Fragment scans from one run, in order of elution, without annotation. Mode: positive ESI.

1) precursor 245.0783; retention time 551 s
119.949 [78] / 171.085 [82] / 189.073 [23] / 191.946 [27] / 203.047 [25] / 213.136 [62] / 217.047 [99] / 226.215 [100] / 227.110 [55] / 228.107 [21]

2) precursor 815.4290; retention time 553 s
463.403 [26] / 467.250 [31] / 551.442 [24] / 595.386 [24] / 689.428 [25] / 729.512 [100] / 771.245 [29] / 782.441 [23] / 783.367 [26] / 796.504 [23]

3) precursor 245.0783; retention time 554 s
120.061 [78] / 146.931 [34] / 170.945 [63] / 183.090 [30] / 187.116 [21] / 202.874 [25] / 212.963 [33] / 217.108 [100] / 226.151 [92] / 227.136 [99]

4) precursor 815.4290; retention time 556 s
419.512 [21] / 523.265 [29] / 536.922 [23] / 651.469 [27] / 729.387 [63] / 771.607 [26] / 782.498 [57] / 783.607 [100] / 796.531 [30] / 797.414 [38]

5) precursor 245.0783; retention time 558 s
120.038 [37] / 161.041 [28] / 170.960 [40] / 175.011 [28] / 183.047 [19] / 201.180 [26] / 213.202 [18] / 217.169 [54] / 226.121 [100] / 227.235 [77]

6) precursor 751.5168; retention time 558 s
479.280 [15] / 567.235 [22] / 569.340 [41] / 645.562 [21] / 663.525 [21] / 707.362 [100] / 708.464 [58] / 719.575 [19] / 720.560 [24] / 733.688 [24]

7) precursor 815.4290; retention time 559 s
467.167 [45] / 503.357 [57] / 630.435 [58] / 753.481 [40] / 755.619 [48] / 771.485 [54] / 782.437 [42] / 783.499 [100] / 796.619 [51] / 797.678 [87]

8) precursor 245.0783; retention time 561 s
119.987 [35] / 147.009 [34] / 161.020 [74] / 170.996 [53] / 175.082 [34] / 201.013 [32] / 202.068 [34] / 217.103 [100] / 226.115 [48] / 227.076 [75]

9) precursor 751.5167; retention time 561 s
551.435 [28] / 569.322 [100] / 570.420 [45] / 645.684 [45] / 693.523 [45] / 694.501 [38] / 707.581 [66] / 708.604 [69] / 719.360 [46] / 720.440 [30]

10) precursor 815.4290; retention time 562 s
558.352 [32] / 559.479 [50] / 652.556 [43] / 752.898 [32] / 771.136 [100] / 771.847 [35] / 779.203 [34] / 783.615 [34] / 796.264 [46] / 797.422 [37]

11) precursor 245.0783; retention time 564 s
102.113 [34] / 120.035 [51] / 171.112 [65] / 174.978 [40] / 189.035 [29] / 199.083 [33] / 216.099 [35] / 217.142 [41] / 227.162 [100] / 228.204 [29]

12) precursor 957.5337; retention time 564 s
331.170 [22] / 375.317 [14] / 419.253 [45] / 435.226 [16] / 463.317 [16] / 479.356 [30] / 507.285 [100] / 523.360 [47] / 551.312 [16] / 853.452 [15]

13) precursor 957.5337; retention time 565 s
331.214 [19] / 419.264 [50] / 435.232 [16] / 463.225 [14] / 479.317 [25] / 507.286 [100] / 508.331 [19] / 523.225 [49] / 551.426 [15] / 853.351 [15]

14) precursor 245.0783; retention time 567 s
75.971 [20] / 120.046 [58] / 147.024 [19] / 171.020 [34] / 201.076 [26] / 213.185 [20] / 217.044 [95] / 226.216 [100] / 227.208 [36] / 228.013 [24]

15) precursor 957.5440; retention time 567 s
331.225 [24] / 391.231 [23] / 419.201 [67] / 463.499 [20] / 479.165 [29] / 507.230 [100] / 523.419 [59] / 551.149 [17] / 658.188 [21] / 938.723 [29]

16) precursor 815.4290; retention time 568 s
467.330 [30] / 481.177 [43] / 537.456 [39] / 558.569 [31] / 559.575 [59] / 573.595 [28] / 782.549 [49] / 783.659 [100] / 796.587 [40] / 797.648 [34]

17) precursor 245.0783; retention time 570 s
120.051 [48] / 135.032 [31] / 161.118 [28] / 171.033 [100] / 175.071 [31] / 213.187 [40] / 215.928 [31] / 217.122 [93] / 226.246 [49] / 227.150 [89]

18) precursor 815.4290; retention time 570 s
537.642 [29] / 558.582 [55] / 559.447 [70] / 560.540 [40] / 573.487 [31] / 587.565 [30] / 782.622 [44] / 783.609 [100] / 796.427 [32] / 797.553 [44]

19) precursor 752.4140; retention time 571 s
495.351 [51] / 563.409 [39] / 564.439 [41] / 631.730 [63] / 707.759 [39] / 718.865 [47] / 719.625 [100] / 720.499 [56] / 733.670 [65] / 734.455 [75]

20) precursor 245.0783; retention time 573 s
120.115 [33] / 152.964 [17] / 171.004 [100] / 188.979 [18] / 198.987 [14] / 199.978 [15] / 213.078 [41] / 217.099 [73] / 226.219 [39] / 227.108 [57]

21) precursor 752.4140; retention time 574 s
563.237 [43] / 584.929 [29] / 605.318 [21] / 606.558 [20] / 632.475 [22] / 673.533 [20] / 719.521 [100] / 720.495 [23] / 733.484 [41] / 734.613 [35]

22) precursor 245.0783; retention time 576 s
119.918 [38] / 170.954 [91] / 175.027 [16] / 185.099 [17] / 191.773 [17] / 212.976 [49] / 216.245 [24] / 217.125 [58] / 226.194 [54] / 227.167 [100]

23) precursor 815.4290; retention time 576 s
537.504 [52] / 558.623 [82] / 559.589 [100] / 560.563 [36] / 572.536 [40] / 782.641 [35] / 783.727 [60] / 787.157 [30] / 796.709 [35] / 797.627 [68]

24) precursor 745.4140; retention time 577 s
357.193 [15] / 463.273 [68] / 489.406 [26] / 503.425 [15] / 682.980 [14] / 701.368 [12] / 713.507 [14] / 726.814 [30] / 727.476 [100] / 728.437 [46]

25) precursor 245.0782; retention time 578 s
96.999 [11] / 119.939 [15] / 124.929 [23] / 171.114 [87] / 181.169 [15] / 213.084 [22] / 217.062 [30] / 226.201 [16] / 227.088 [100] / 228.074 [24]

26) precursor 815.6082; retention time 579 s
551.637 [29] / 558.491 [62] / 559.482 [100] / 560.477 [30] / 572.723 [41] / 573.537 [38] / 587.436 [30] / 782.773 [29] / 783.705 [43] / 797.631 [34]

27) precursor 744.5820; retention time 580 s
463.328 [19] / 489.279 [60] / 503.592 [16] / 516.473 [28] / 545.278 [14] / 587.662 [14] / 712.590 [18] / 713.559 [35] / 726.773 [27] / 727.407 [100]

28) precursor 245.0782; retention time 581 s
119.848 [14] / 124.913 [14] / 157.018 [10] / 170.973 [100] / 181.117 [10] / 203.173 [10] / 212.899 [13] / 217.089 [22] / 227.046 [38] / 228.168 [17]

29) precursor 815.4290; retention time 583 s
557.524 [26] / 558.494 [55] / 559.410 [93] / 573.495 [42] / 587.523 [40] / 646.510 [100] / 647.449 [38] / 782.586 [27] / 783.677 [47] / 797.646 [31]

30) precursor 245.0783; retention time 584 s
120.098 [20] / 125.025 [18] / 134.975 [19] / 170.885 [100] / 200.941 [12] / 213.142 [40] / 217.085 [68] / 226.093 [17] / 227.044 [60] / 228.068 [18]

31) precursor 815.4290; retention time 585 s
537.370 [52] / 558.350 [78] / 559.534 [86] / 572.411 [29] / 573.445 [36] / 587.458 [30] / 646.360 [100] / 647.471 [61] / 783.586 [25] / 797.691 [29]

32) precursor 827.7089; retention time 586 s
545.314 [17] / 549.601 [32] / 551.532 [28] / 571.425 [100] / 572.492 [33] / 573.507 [42] / 585.449 [14] / 599.454 [24] / 795.534 [20] / 809.602 [15]

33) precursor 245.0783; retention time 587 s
119.991 [38] / 125.027 [19] / 170.964 [100] / 181.132 [20] / 192.060 [16] / 213.022 [32] / 216.980 [38] / 226.138 [45] / 227.098 [62] / 228.179 [19]

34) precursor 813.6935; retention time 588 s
537.493 [51] / 557.513 [27] / 558.662 [57] / 559.515 [100] / 572.559 [33] / 573.518 [37] / 782.553 [28] / 783.700 [38] / 796.680 [31] / 797.687 [28]

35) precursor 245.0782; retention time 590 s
119.986 [20] / 171.137 [100] / 191.978 [18] / 201.018 [21] / 211.906 [16] / 213.113 [73] / 216.985 [71] / 226.079 [50] / 227.160 [72] / 228.003 [19]

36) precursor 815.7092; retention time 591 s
537.504 [40] / 551.580 [20] / 558.592 [65] / 559.452 [100] / 560.550 [24] / 572.449 [30] / 573.472 [60] / 587.572 [39] / 647.526 [21] / 783.561 [34]

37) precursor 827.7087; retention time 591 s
313.361 [19] / 545.414 [21] / 549.506 [20] / 551.467 [27] / 571.451 [100] / 572.408 [27] / 573.474 [60] / 585.349 [22] / 599.561 [28] / 795.622 [45]

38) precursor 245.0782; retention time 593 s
119.956 [48] / 170.964 [29] / 180.863 [15] / 191.953 [17] / 199.170 [18] / 212.026 [25] / 213.017 [59] / 217.069 [59] / 226.099 [100] / 227.177 [88]

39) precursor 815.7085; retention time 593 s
537.508 [19] / 545.141 [17] / 558.493 [23] / 559.447 [54] / 572.556 [15] / 573.496 [23] / 586.629 [20] / 587.711 [21] / 647.448 [100] / 783.592 [21]

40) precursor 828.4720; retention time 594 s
549.501 [39] / 551.293 [28] / 571.447 [100] / 572.453 [32] / 573.582 [52] / 585.550 [24] / 599.536 [26] / 795.568 [81] / 796.692 [35] / 809.657 [24]

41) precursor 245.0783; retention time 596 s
171.006 [58] / 185.130 [20] / 191.925 [19] / 201.098 [24] / 211.995 [16] / 213.068 [74] / 217.078 [74] / 226.160 [94] / 227.090 [100] / 228.113 [19]

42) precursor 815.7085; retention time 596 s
537.495 [45] / 545.431 [26] / 558.639 [61] / 559.561 [100] / 573.580 [52] / 587.377 [27] / 647.572 [90] / 782.680 [28] / 783.530 [55] / 796.685 [34]

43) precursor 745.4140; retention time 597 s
488.438 [21] / 489.448 [40] / 491.513 [10] / 503.191 [17] / 516.529 [18] / 517.495 [29] / 712.536 [16] / 713.633 [100] / 726.641 [36] / 727.496 [32]

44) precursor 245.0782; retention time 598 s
119.974 [40] / 170.222 [15] / 171.009 [38] / 184.955 [14] / 199.969 [21] / 212.932 [100] / 217.145 [79] / 226.210 [62] / 227.132 [44] / 228.148 [28]

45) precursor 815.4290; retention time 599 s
545.504 [25] / 551.427 [25] / 558.404 [36] / 559.532 [100] / 572.670 [21] / 573.607 [34] / 587.503 [24] / 647.545 [41] / 783.565 [46] / 797.624 [21]

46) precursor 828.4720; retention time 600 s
523.550 [18] / 545.558 [32] / 549.457 [36] / 571.433 [100] / 572.477 [34] / 573.611 [46] / 585.443 [33] / 599.449 [29] / 795.495 [29] / 809.752 [22]

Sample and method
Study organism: Staphylococcus aureus
Instrument: LTQ Orbitrap XL
Preparation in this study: Staphylococcus aureus culture extracts analysed by UPLC-MS on an LTQ Orbitrap XL.
Project: Targeted and Untargeted Analysis of Secondary Metabolites to Monitor Growth and Quorum Sensing Inhibition for Methicillin-resistant Staphylococcus aureus (MRSA)
Accession: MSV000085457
